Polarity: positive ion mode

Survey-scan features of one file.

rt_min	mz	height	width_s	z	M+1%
0.39	158.961	6.1e1	22	-	-
0.70	640.831	3.0e2	3	-	-
0.70	639.834	2.2e2	2	-	-
0.70	114.991	1.5e2	4	-	-
0.70	184.959	1.4e2	4	-	-
0.70	671.780	1.3e2	3	1	64
0.70	151.037	1.2e2	4	-	-
0.70	202.969	1.1e2	3	-	-
0.70	669.776	1.0e2	3	-	-
0.70	410.897	9.1e1	3	-	-
0.70	270.935	7.5e1	4	-	-
0.70	412.896	7.3e1	3	-	-
0.71	110.003	7.6e2	3	-	-
0.71	223.981	4.6e2	4	-	-
0.71	182.958	4.0e2	4	-	-
0.71	200.968	3.1e2	4	-	-
0.71	111.012	2.9e2	5	-	-
0.71	112.009	2.8e2	4	-	-
0.71	638.830	2.3e2	3	-	-
0.71	641.829	2.0e2	3	-	-
0.71	382.906	1.9e2	3	-	-
0.71	140.964	1.8e2	4	-	-
0.71	225.981	1.6e2	4	-	-
0.71	642.826	1.6e2	3	1	58
0.71	183.960	1.5e2	4	-	-
0.71	224.986	1.4e2	4	-	-
0.71	413.859	1.4e2	4	-	-
0.71	268.935	1.2e2	3	-	-
0.71	414.861	8.9e1	3	-	-
0.71	299.887	8.9e1	3	-	-
0.71	129.032	6.2e1	4	-	-
0.72	213.911	1.5e2	3	-	-
0.72	128.022	1.3e2	5	-	-
0.72	214.911	8.2e1	4	-	-
0.72	112.973	6.3e1	4	-	-
0.77	528.716	2.2e2	3	-	-
0.77	946.477	1.8e2	2	-	-
0.77	696.614	1.1e2	2	-	-
0.77	762.600	7.4e1	2	-	-
0.77	1184.359	6.7e1	3	-	-
0.78	526.717	5.0e2	3	-	-
0.78	442.766	3.5e2	3	-	-
0.78	610.671	1.8e2	2	-	-
0.78	694.622	1.8e2	3	-	-
0.78	778.576	1.8e2	3	-	-
0.78	862.530	1.7e2	3	-	-
0.78	444.764	1.6e2	3	-	-
0.78	948.478	1.6e2	3	-	-
0.78	190.909	1.4e2	3	-	-
0.78	358.819	1.3e2	3	-	-
0.78	1200.324	1.1e2	3	-	-
0.78	276.860	9.9e1	3	-	-
0.78	612.666	9.1e1	3	-	-
0.78	426.798	7.7e1	2	-	-
0.78	997.442	6.0e1	3	-	-
0.79	290.831	3.5e3	2	-	-
0.79	542.687	1.4e3	3	-	-
0.79	292.833	1.2e3	3	-	-
0.79	458.736	1.1e3	4	-	-
0.79	122.924	1.1e3	3	-	-
0.79	544.687	7.6e2	4	-	-
0.79	208.879	6.8e2	3	-	-
0.79	460.735	5.3e2	3	-	-
0.79	124.926	2.3e2	3	-	-
0.79	626.644	2.2e2	3	-	-
0.79	710.594	2.1e2	3	-	-
0.79	794.547	2.0e2	3	-	-
0.79	546.688	1.9e2	4	-	-
0.79	880.499	1.7e2	3	-	-
0.79	962.451	1.6e2	3	-	-
0.79	800.503	1.6e2	2	-	-
0.79	796.542	1.6e2	3	-	-
0.79	294.833	1.5e2	4	-	-
0.79	1046.404	1.3e2	3	-	-
0.79	1052.365	1.3e2	2	-	-
0.79	780.578	1.2e2	3	-	-
0.79	1040.407	1.0e2	3	-	-
0.79	207.887	9.9e1	3	-	-
0.79	1124.352	9.6e1	3	-	-
0.79	1290.251	8.4e1	3	-	-
0.79	1300.249	8.4e1	3	-	-
0.79	376.782	8.3e1	3	-	-
0.79	1302.244	7.5e1	4	-	-
0.79	545.702	6.8e1	3	-	-
0.79	1133.354	6.3e1	3	-	-
0.79	374.788	2.5e2	3	-	-
0.79	718.550	1.8e2	2	-	-
0.79	1076.381	8.0e1	2	-	-
0.80	214.839	8.6e1	4	-	-
0.81	212.844	4.8e2	2	-	-
0.82	185.029	1.1e3	2	-	-
0.82	175.116	3.6e2	2	-	-
0.82	348.762	1.7e2	2	-	-
0.82	222.023	1.3e2	2	-	-
0.83	147.076	9.3e2	2	-	-
0.83	134.046	9.0e1	3	-	-
0.84	104.107	4.5e2	3	-	-
0.84	446.722	1.1e2	4	-	-
0.85	130.046	5.4e2	3	-	-
0.85	258.102	1.4e2	2	-	-
0.85	186.015	7.3e1	3	-	-
0.85	102.058	1.3e2	3	-	-
0.85	149.066	7.3e1	3	-	-
0.86	104.075	1.6e2	2	-	-
0.88	104.110	2.0e2	4	-	-
0.88	219.021	1.5e2	3	-	-
0.90	455.085	4.3e2	2	1	23
0.90	138.054	4.0e2	4	-	-
0.92	293.049	5.9e2	2	-	-
0.92	247.033	1.2e2	2	-	-
0.93	503.176	8.5e1	2	-	-
0.93	134.047	6.2e1	7	-	-
0.94	543.088	1.2e3	3	1	22
0.94	490.143	2.4e2	5	-	-
0.94	527.114	1.6e2	2	-	-
0.94	489.155	1.1e2	5	-	-
0.94	432.145	9.1e1	3	-	-
0.94	1029.215	8.8e1	2	-	-
0.94	868.175	7.4e1	2	-	-
0.95	325.095	8.8e2	2	1	16
0.95	343.106	5.1e2	3	-	-
0.95	127.040	3.7e2	3	-	-
0.95	145.050	2.6e2	3	-	-
0.95	685.186	2.4e2	2	-	-
0.95	276.108	2.1e2	2	-	-
0.95	523.151	1.8e2	2	1	26
0.95	163.059	1.7e2	3	-	-
0.95	706.126	1.1e2	2	-	-
0.95	123.058	9.6e1	2	-	-
0.95	885.179	7.1e1	3	-	-
0.95	109.032	6.7e1	3	-	-
0.96	348.050	7.5e2	3	-	-
0.96	712.136	1.3e2	3	2	54
0.96	289.076	1.2e2	3	-	-
0.96	783.146	1.2e2	3	-	-
0.96	261.027	1.0e2	5	-	-
0.96	484.085	9.0e1	3	-	-
0.96	883.179	8.5e1	3	-	-
0.96	514.084	6.2e1	4	-	-
0.96	1080.172	6.0e1	3	-	-
0.96	381.041	2.9e3	4	-	-
0.96	382.056	8.5e2	5	-	-
0.96	383.056	6.4e2	5	-	-
0.96	365.084	5.6e2	6	1	17
0.96	723.133	4.0e2	4	-	-
0.96	1065.218	2.0e2	3	-	-
0.96	738.087	1.9e2	4	1	55
0.96	707.155	1.6e2	3	-	-
0.96	476.131	1.3e2	5	-	-
0.96	724.145	1.3e2	4	-	-
0.96	541.094	8.9e1	3	2	47
0.96	349.058	8.0e1	4	-	-
0.96	558.043	7.4e1	4	-	-
0.97	263.006	2.8e2	11	1	10
0.97	396.013	9.7e1	7	1	40
0.98	275.982	6.9e1	13	-	-
0.99	516.972	9.4e1	5	-	-
0.99	859.044	7.5e1	4	-	-
0.99	837.062	6.2e1	4	1	37
0.99	247.033	6.0e1	4	-	-
1.01	118.089	1.0e2	4	-	-
1.01	460.172	7.5e1	4	-	-
1.01	494.980	5.9e1	9	-	-
1.10	277.018	6.3e1	5	-	-
1.12	382.065	6.5e1	8	-	-
1.30	118.090	9.6e1	6	-	-
1.31	348.049	7.6e2	3	1	16
1.31	277.022	8.0e1	2	-	-
1.31	261.050	6.0e1	3	-	-
1.32	161.091	6.8e1	3	-	-
1.37	242.985	6.6e1	7	-	-
1.44	133.034	6.9e1	4	-	-
1.45	150.058	9.9e1	5	1	12
1.48	242.981	1.4e2	4	-	-
1.48	461.944	1.4e2	2	-	-
1.49	169.010	2.9e2	3	-	-
1.49	227.008	1.9e2	3	-	-
1.49	143.036	8.9e1	3	-	-
1.49	113.027	8.3e1	3	-	-
1.49	125.025	8.1e1	3	-	-
1.49	222.057	6.5e1	4	-	-
1.50	322.069	9.2e1	4	2	26
1.50	141.020	7.9e1	3	-	-
1.51	337.072	1.8e2	4	1	18
1.51	393.960	1.6e2	3	-	-
1.51	437.945	1.5e2	3	-	-
1.51	139.004	1.5e2	5	-	-
1.51	129.021	1.4e2	4	-	-
1.52	438.949	1.1e2	3	-	-
1.52	215.012	9.4e1	3	-	-
1.61	130.052	5.9e1	6	-	-
1.68	141.959	5.9e1	9	-	-
1.74	123.046	2.5e2	10	-	-
1.78	165.052	2.4e2	10	-	-
1.81	141.962	5.9e1	21	1	11
1.83	322.571	7.7e1	5	-	-
1.84	130.053	6.6e1	4	-	-
1.85	332.119	2.1e2	3	-	-
1.89	182.078	4.0e2	3	1	16
1.89	613.108	2.8e2	3	1	30
